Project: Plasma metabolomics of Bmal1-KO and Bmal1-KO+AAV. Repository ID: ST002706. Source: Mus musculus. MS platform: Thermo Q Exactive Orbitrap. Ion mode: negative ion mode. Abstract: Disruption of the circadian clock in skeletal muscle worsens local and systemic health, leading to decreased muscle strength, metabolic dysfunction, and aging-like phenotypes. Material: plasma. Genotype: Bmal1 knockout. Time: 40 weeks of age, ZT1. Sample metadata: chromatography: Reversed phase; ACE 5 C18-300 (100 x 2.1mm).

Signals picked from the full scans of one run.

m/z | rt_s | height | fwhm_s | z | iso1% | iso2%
740.399 | 45 | 2.4e5 | 3 | - | - | -
760.371 | 45 | 2.3e5 | 3 | - | - | -
189.004 | 45 | 2.3e5 | 4 | - | - | -
126.011 | 45 | 2.3e5 | 2 | - | - | -
140.872 | 45 | 2.2e5 | 2 | - | - | -
774.347 | 45 | 2.1e5 | 2 | - | - | -
620.491 | 45 | 1.8e5 | 3 | - | - | -
340.735 | 46 | 6.9e5 | 2 | - | - | -
402.686 | 46 | 6.8e5 | 3 | - | - | -
420.660 | 46 | 6.6e5 | 2 | - | - | -
138.875 | 46 | 6.5e5 | 3 | - | - | -
400.691 | 46 | 6.4e5 | 1 | - | - | -
346.727 | 46 | 6.3e5 | 2 | - | - | -
205.017 | 46 | 6.0e5 | 3 | - | - | -
414.669 | 46 | 5.8e5 | 1 | - | - | -
326.759 | 46 | 5.7e5 | 1 | - | - | -
136.877 | 46 | 5.1e5 | 4 | - | - | -
328.756 | 46 | 4.2e5 | 1 | - | - | -
160.842 | 46 | 3.9e5 | 1 | - | - | -
404.685 | 46 | 3.7e5 | 1 | - | - | -
554.547 | 46 | 3.4e5 | 3 | - | - | -
274.988 | 46 | 3.2e5 | 1 | - | - | -
324.761 | 46 | 3.2e5 | 1 | - | - | -
580.504 | 46 | 2.8e5 | 3 | - | - | -
521.675 | 46 | 2.3e5 | 1 | - | - | -
422.657 | 46 | 2.3e5 | 3 | - | - | -
523.673 | 46 | 2.2e5 | 1 | - | - | -
493.724 | 46 | 2.1e5 | 1 | - | - | -
407.757 | 46 | 2.1e5 | 1 | - | - | -
330.753 | 46 | 2.0e5 | 1 | - | - | -
173.104 | 46 | 1.8e5 | 2 | - | - | -
525.671 | 46 | 1.8e5 | 2 | - | - | -
176.009 | 46 | 1.8e5 | 1 | - | - | -
233.023 | 46 | 1.8e5 | 1 | - | - | -
583.630 | 46 | 1.8e5 | 1 | - | - | -
315.853 | 46 | 8.5e5 | 2 | - | - | -
387.789 | 46 | 5.4e5 | 2 | - | - | -
391.783 | 46 | 4.9e5 | 2 | - | - | -
447.745 | 46 | 4.9e5 | 2 | - | - | -
359.836 | 46 | 4.9e5 | 2 | - | - | -
449.742 | 46 | 4.1e5 | 2 | - | - | -
431.770 | 46 | 4.1e5 | 1 | - | - | -
433.767 | 46 | 3.9e5 | 2 | - | - | -
357.838 | 46 | 3.4e5 | 1 | - | - | -
405.760 | 46 | 3.2e5 | 2 | - | - | -
355.841 | 46 | 3.0e5 | 1 | - | - | -
463.719 | 46 | 3.0e5 | 2 | - | - | -
403.762 | 46 | 2.9e5 | 1 | - | - | -
491.726 | 46 | 2.9e5 | 1 | - | - | -
380.672 | 46 | 2.6e5 | 2 | - | - | -
509.697 | 46 | 2.6e5 | 1 | - | - | -
364.698 | 46 | 2.5e5 | 3 | - | - | -
565.659 | 46 | 2.3e5 | 1 | - | - | -
546.558 | 46 | 1.8e5 | 3 | - | - | -
348.920 | 46 | 8.0e5 | 3 | - | - | -
362.898 | 46 | 7.4e5 | 3 | - | - | -
313.857 | 46 | 7.1e5 | 2 | - | - | -
371.815 | 46 | 6.5e5 | 2 | - | - | -
375.809 | 46 | 6.0e5 | 2 | - | - | -
297.882 | 46 | 4.9e5 | 1 | - | - | -
329.831 | 46 | 4.5e5 | 2 | - | - | -
377.807 | 46 | 3.4e5 | 1 | - | - | -
336.909 | 46 | 3.0e5 | 2 | - | - | -
273.868 | 46 | 3.0e5 | 1 | - | - | -
417.794 | 46 | 2.9e5 | 2 | - | - | -
581.633 | 46 | 2.3e5 | 2 | - | - | -
465.716 | 46 | 1.8e5 | 2 | - | - | -
461.723 | 46 | 1.3e5 | 1 | - | - | -
352.883 | 46 | 1.2e5 | 1 | - | - | -
257.895 | 46 | 7.9e5 | 2 | - | - | -
241.921 | 46 | 7.5e5 | 2 | - | - | -
331.828 | 46 | 6.5e5 | 2 | - | - | -
172.852 | 46 | 4.9e5 | 3 | - | - | -
299.880 | 46 | 4.8e5 | 2 | - | - | -
271.003 | 46 | 4.4e5 | 1 | - | - | -
276.953 | 46 | 4.3e5 | 2 | - | - | -
317.851 | 46 | 4.3e5 | 2 | - | - | -
79.956 | 46 | 3.3e5 | 1 | - | - | -
419.791 | 46 | 3.0e5 | 1 | - | - | -
333.824 | 46 | 2.7e5 | 1 | - | - | -
393.780 | 46 | 1.4e5 | 1 | - | - | -
114.019 | 46 | 1.4e5 | 3 | - | - | -
191.986 | 46 | 7.7e5 | 2 | - | - | -
343.861 | 46 | 4.6e5 | 2 | - | - | -
269.929 | 46 | 4.3e5 | 2 | - | - | -
350.917 | 46 | 4.2e5 | 2 | - | - | -
214.019 | 46 | 4.2e5 | 3 | - | - | -
243.918 | 46 | 4.2e5 | 2 | - | - | -
127.051 | 46 | 3.4e5 | 1 | - | - | -
181.038 | 46 | 3.2e5 | 1 | - | - | -
141.019 | 46 | 1.7e5 | 4 | - | - | -
435.766 | 46 | 1.6e5 | 2 | - | - | -
133.014 | 46 | 1.5e5 | 2 | - | - | -
159.030 | 47 | 7.3e5 | 4 | - | - | -
271.872 | 47 | 4.1e5 | 2 | - | - | -
188.826 | 47 | 3.4e5 | 2 | - | - | -
205.962 | 47 | 8.2e5 | 2 | - | - | -
221.029 | 47 | 8.1e5 | 2 | - | - | -
285.902 | 47 | 7.5e5 | 2 | - | - | -
214.710 | 47 | 6.4e5 | 2 | - | - | -
301.876 | 47 | 5.9e5 | 2 | - | - | -
229.012 | 47 | 5.5e5 | 2 | - | - | -
96.969 | 47 | 4.7e5 | 3 | - | - | -
229.942 | 47 | 4.6e5 | 2 | - | - | -
303.873 | 47 | 4.3e5 | 2 | - | - | -
207.960 | 47 | 3.3e5 | 3 | - | - | -
334.911 | 47 | 3.3e5 | 2 | - | - | -
213.967 | 47 | 3.1e5 | 2 | - | - | -
271.926 | 47 | 3.0e5 | 2 | - | - | -
394.866 | 47 | 1.1e5 | 1 | - | - | -
287.900 | 47 | 5.2e5 | 3 | - | - | -
249.019 | 47 | 4.7e5 | 2 | - | - | -
245.042 | 47 | 4.5e5 | 5 | - | - | -
231.027 | 47 | 4.5e5 | 3 | - | - | -
361.833 | 47 | 4.1e5 | 2 | - | - | -
154.928 | 47 | 3.9e5 | 3 | - | - | -
219.044 | 47 | 3.1e5 | 2 | - | - | -
278.949 | 47 | 2.9e5 | 2 | - | - | -
163.024 | 47 | 8.2e5 | 5 | - | - | -
345.859 | 47 | 4.4e5 | 2 | - | - | -
366.892 | 47 | 4.1e5 | 2 | - | - | -
209.030 | 47 | 3.4e5 | 3 | - | - | -
103.003 | 47 | 1.4e5 | 3 | - | - | -
105.019 | 47 | 1.4e5 | 3 | - | - | -
127.003 | 47 | 1.1e5 | 2 | - | - | -
346.923 | 47 | 8.5e5 | 3 | - | - | -
277.033 | 47 | 4.2e5 | 2 | - | - | -
333.059 | 47 | 1.4e5 | 1 | - | - | -
259.039 | 47 | 4.0e5 | 2 | - | - | -
211.001 | 47 | 3.7e5 | 2 | - | - | -
199.019 | 47 | 3.6e5 | 2 | - | - | -
126.987 | 47 | 3.6e5 | 2 | - | - | -
173.009 | 47 | 3.4e5 | 1 | - | - | -
160.915 | 47 | 2.8e5 | 1 | - | - | -
205.052 | 48 | 3.9e5 | 2 | - | - | -
281.003 | 48 | 2.7e5 | 3 | - | - | -
365.088 | 48 | 2.5e5 | 1 | - | - | -
414.669 | 48 | 2.4e5 | 1 | - | - | -
125.995 | 48 | 1.5e5 | 2 | - | - | -
140.872 | 48 | 1.4e5 | 2 | - | - | -
79.956 | 48 | 9.9e4 | 1 | - | - | -
182.950 | 48 | 5.1e5 | 3 | - | - | -
243.025 | 48 | 4.4e5 | 2 | - | - | -
251.034 | 48 | 3.5e5 | 3 | - | - | -
403.081 | 48 | 3.5e5 | 1 | - | - | -
547.166 | 48 | 2.9e5 | 1 | - | - | -
226.064 | 48 | 2.7e5 | 4 | - | - | -
550.553 | 48 | 2.3e5 | 2 | - | - | -
272.992 | 48 | 1.9e5 | 2 | - | - | -
189.034 | 48 | 1.2e5 | 2 | - | - | -
240.032 | 48 | 3.8e5 | 2 | - | - | -
176.056 | 48 | 3.1e5 | 1 | - | - | -
275.054 | 48 | 2.2e5 | 2 | - | - | -
162.048 | 48 | 2.0e5 | 2 | - | - | -
566.527 | 48 | 1.3e5 | 2 | - | - | -
127.051 | 48 | 1.0e5 | 1 | - | - | -
71.013 | 48 | 6.4e5 | 3 | - | - | -
259.051 | 48 | 4.6e5 | 2 | - | - | -
416.895 | 48 | 3.2e5 | 3 | - | - | -
350.031 | 48 | 4.9e5 | 2 | - | - | -
187.037 | 48 | 4.3e5 | 3 | - | - | -
425.960 | 48 | 3.2e5 | 2 | - | - | -
474.623 | 48 | 2.7e5 | 3 | - | - | -
548.788 | 48 | 2.1e5 | 2 | - | - | -
557.851 | 48 | 1.9e5 | 1 | - | - | -
422.842 | 48 | 1.9e5 | 1 | - | - | -
568.524 | 48 | 1.2e5 | 1 | - | - | -
566.757 | 48 | 1.1e5 | 3 | - | - | -
288.951 | 48 | 1.0e5 | 2 | - | - | -
184.946 | 48 | 1.0e5 | 2 | - | - | -
414.898 | 49 | 3.0e5 | 3 | - | - | -
323.078 | 49 | 2.9e5 | 3 | - | - | -
490.829 | 49 | 2.7e5 | 3 | - | - | -
352.027 | 49 | 2.6e5 | 3 | - | - | -
253.056 | 49 | 2.5e5 | 3 | - | - | -
423.963 | 49 | 2.3e5 | 2 | - | - | -
608.512 | 49 | 2.0e5 | 1 | - | - | -
368.002 | 49 | 2.0e5 | 1 | - | - | -
481.922 | 49 | 2.0e5 | 1 | - | - | -
548.555 | 49 | 1.9e5 | 2 | - | - | -
488.832 | 49 | 1.7e5 | 2 | - | - | -
262.029 | 49 | 3.3e5 | 3 | - | - | -
407.989 | 49 | 2.3e5 | 1 | - | - | -
409.986 | 49 | 2.0e5 | 3 | - | - | -
201.964 | 49 | 1.6e5 | 1 | - | - | -
175.072 | 49 | 5.9e5 | 3 | - | - | -
210.954 | 49 | 2.5e5 | 4 | - | - | -
483.917 | 49 | 2.2e5 | 2 | - | - | -
204.004 | 49 | 1.9e5 | 1 | - | - | -
138.970 | 49 | 1.8e5 | 3 | - | - | -
474.855 | 49 | 1.8e5 | 3 | - | - | -
274.975 | 49 | 1.5e5 | 1 | - | - | -
626.483 | 49 | 1.4e5 | 1 | - | - | -
624.487 | 49 | 1.4e5 | 1 | - | - | -
506.802 | 49 | 1.4e5 | 1 | - | - | -
119.947 | 49 | 7.7e5 | 3 | - | - | -
71.013 | 49 | 6.1e5 | 3 | - | - | -
278.996 | 49 | 4.5e5 | 3 | - | - | -
358.936 | 49 | 4.2e5 | 4 | - | - | -
279.089 | 49 | 3.4e5 | 2 | - | - | -
